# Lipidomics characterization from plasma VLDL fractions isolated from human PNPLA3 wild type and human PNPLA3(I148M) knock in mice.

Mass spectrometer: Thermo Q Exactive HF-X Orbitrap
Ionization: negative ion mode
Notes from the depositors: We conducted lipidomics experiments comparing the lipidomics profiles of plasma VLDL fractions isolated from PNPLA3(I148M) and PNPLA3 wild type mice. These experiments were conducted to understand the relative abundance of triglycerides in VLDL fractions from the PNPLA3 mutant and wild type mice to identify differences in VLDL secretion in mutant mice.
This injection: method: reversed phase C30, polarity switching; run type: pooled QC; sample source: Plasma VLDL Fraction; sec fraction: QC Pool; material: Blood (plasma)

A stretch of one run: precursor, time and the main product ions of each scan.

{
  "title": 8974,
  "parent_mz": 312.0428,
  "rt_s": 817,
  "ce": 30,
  "mzs": [50.9168,52.0234,68.9945,99.8528,112.9845,123.9098,223.1112,223.1252,235.1224,258.7551],
  "intensities": [2,2,10,2,100,2,5,4,2,2]
}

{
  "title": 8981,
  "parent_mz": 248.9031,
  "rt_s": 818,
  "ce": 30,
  "mzs": [154.9730],
  "intensities": [100]
}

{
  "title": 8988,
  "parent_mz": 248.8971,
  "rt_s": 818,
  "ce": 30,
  "mzs": [112.9844,154.9729],
  "intensities": [77,100]
}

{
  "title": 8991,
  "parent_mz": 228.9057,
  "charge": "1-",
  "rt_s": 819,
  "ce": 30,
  "mzs": [68.9945,112.9845,196.9155,228.9056],
  "intensities": [27,100,21,13]
}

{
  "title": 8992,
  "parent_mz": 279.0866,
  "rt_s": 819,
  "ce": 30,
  "mzs": [56.9351,65.9066,80.0193,95.0234,112.9844,118.9908,128.0092,149.8864,215.1151,243.1104],
  "intensities": [16,18,19,18,24,19,83,19,100,67]
}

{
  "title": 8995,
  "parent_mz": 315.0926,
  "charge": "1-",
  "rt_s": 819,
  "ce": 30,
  "mzs": [68.9945,112.9845],
  "intensities": [21,100]
}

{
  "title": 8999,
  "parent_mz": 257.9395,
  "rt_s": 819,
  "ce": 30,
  "mzs": [55.0529,56.9183,59.0792,67.0603,112.9844,115.9197,128.0091,172.8975,186.1380,190.8826,192.1774,224.1127,224.1257,257.9392],
  "intensities": [1,1,1,1,1,1,4,1,1,1,1,3,2,100]
}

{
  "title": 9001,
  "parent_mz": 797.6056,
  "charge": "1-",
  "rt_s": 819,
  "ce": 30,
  "mzs": [68.9945,77.9823,112.9844,115.9863,146.1930,168.0425,173.8452,196.0598,224.0690,224.7489,241.2175,287.2865,288.2929,439.8997],
  "intensities": [6,2,20,2,2,3,3,2,3,8,41,4,100,3]
}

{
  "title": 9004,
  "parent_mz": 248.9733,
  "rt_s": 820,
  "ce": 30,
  "mzs": [112.9846,154.9730,248.9734],
  "intensities": [1,1,100]
}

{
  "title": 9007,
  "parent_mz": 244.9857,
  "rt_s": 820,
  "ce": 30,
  "mzs": [118.9231,180.9888],
  "intensities": [19,100]
}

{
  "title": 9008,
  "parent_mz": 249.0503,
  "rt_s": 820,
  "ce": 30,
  "mzs": [112.9846,154.9729],
  "intensities": [100,89]
}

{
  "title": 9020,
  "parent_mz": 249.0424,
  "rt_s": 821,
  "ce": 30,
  "mzs": [154.9728,249.0461],
  "intensities": [100,93]
}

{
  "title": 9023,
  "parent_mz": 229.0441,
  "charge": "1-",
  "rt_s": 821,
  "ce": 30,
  "mzs": [68.9945,112.9845,196.9155],
  "intensities": [27,100,21]
}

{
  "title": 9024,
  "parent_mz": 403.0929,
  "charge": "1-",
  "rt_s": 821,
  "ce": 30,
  "mzs": [56.9372,56.9986,100.9325,112.9846,115.9197,147.0356,158.9748,224.8826],
  "intensities": [3,3,76,8,100,4,73,10]
}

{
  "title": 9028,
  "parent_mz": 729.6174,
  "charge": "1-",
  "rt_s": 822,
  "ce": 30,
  "mzs": [71.0541,95.9986,102.1244,122.0518,162.8362,247.1417,261.1471,276.8134,280.7034,491.3549],
  "intensities": [91,86,100,87,87,83,81,97,80,78]
}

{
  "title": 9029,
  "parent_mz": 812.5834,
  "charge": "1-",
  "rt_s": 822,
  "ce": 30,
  "mzs": [63.0322,78.0812,159.0546,163.1121,187.0997,291.9102,303.2337,382.2005,425.0838,580.9315,643.0629,685.6976,703.8322],
  "intensities": [17,17,18,16,18,19,100,19,19,19,19,20,23]
}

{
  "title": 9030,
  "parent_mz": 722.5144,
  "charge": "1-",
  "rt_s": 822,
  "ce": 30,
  "mzs": [66.0238,101.9075,235.2128,260.8264,303.2336,320.8911,418.2708,453.0395,578.9780],
  "intensities": [18,20,22,20,100,19,19,22,20]
}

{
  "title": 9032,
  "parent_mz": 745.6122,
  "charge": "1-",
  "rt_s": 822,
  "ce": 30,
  "mzs": [55.3857,59.8110,59.8670,63.2374,65.1206,65.8400,65.9105,66.5880,68.7044,68.7743,71.6637,73.6939,74.8079,78.0402,104.2292,188.2872,223.5578,223.5705,718.6746],
  "intensities": [44,43,34,43,35,45,40,35,36,36,43,38,47,37,38,39,78,100,46]
}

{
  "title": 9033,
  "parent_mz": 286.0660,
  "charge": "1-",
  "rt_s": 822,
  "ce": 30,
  "mzs": [65.8953,65.9070,68.9945,106.9851,112.9845,183.9124,217.9788],
  "intensities": [2,2,24,8,100,8,3]
}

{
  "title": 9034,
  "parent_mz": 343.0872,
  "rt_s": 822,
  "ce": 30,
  "mzs": [62.8847,63.9778,66.9782,68.9945,103.1347,112.9845,158.8325,194.2014,225.1086,235.0568],
  "intensities": [4,5,4,27,4,100,4,4,6,4]
}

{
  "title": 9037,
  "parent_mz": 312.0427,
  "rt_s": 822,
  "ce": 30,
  "mzs": [52.0358,61.9737,68.9945,102.1249,109.0675,110.8902,112.9845,169.0963,193.1163,208.2578,223.0721,223.1195],
  "intensities": [2,2,15,2,2,2,100,2,3,2,3,7]
}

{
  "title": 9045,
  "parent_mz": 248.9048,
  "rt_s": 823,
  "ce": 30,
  "mzs": [154.9728],
  "intensities": [100]
}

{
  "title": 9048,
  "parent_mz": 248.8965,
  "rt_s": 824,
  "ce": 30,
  "mzs": [154.9730],
  "intensities": [100]
}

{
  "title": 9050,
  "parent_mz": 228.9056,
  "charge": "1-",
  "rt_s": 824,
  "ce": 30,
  "mzs": [68.9945,112.9845,196.9155,228.9056],
  "intensities": [26,100,19,12]
}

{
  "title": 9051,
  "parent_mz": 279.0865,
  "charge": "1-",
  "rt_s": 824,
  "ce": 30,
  "mzs": [72.9363,75.0520,118.9919,128.0091,148.0155,148.8331,159.1477,178.2186,215.1146,225.1138,236.0637,243.1105,243.1232],
  "intensities": [21,24,27,60,18,17,20,20,98,32,21,100,20]
}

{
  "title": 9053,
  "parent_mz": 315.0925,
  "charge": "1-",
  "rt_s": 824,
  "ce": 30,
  "mzs": [68.9945,112.9845],
  "intensities": [23,100]
}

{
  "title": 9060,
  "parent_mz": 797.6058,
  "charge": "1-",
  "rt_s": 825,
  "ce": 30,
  "mzs": [68.9946,112.9845,168.8559,224.7456,241.2172,287.2878,288.2928,458.4832],
  "intensities": [15,39,4,13,37,5,100,5]
}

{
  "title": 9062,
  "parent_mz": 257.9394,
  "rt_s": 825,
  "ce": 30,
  "mzs": [64.9761,108.9026,112.9846,115.9193,118.9230,126.0888,128.0092,224.1171,257.9393],
  "intensities": [1,1,2,1,1,1,3,3,100]
}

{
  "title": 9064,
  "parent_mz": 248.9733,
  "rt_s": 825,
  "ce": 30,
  "mzs": [112.9844,154.9729,248.9733],
  "intensities": [1,1,100]
}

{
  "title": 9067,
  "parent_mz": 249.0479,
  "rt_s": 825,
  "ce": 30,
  "mzs": [112.9845,249.0458],
  "intensities": [100,94]
}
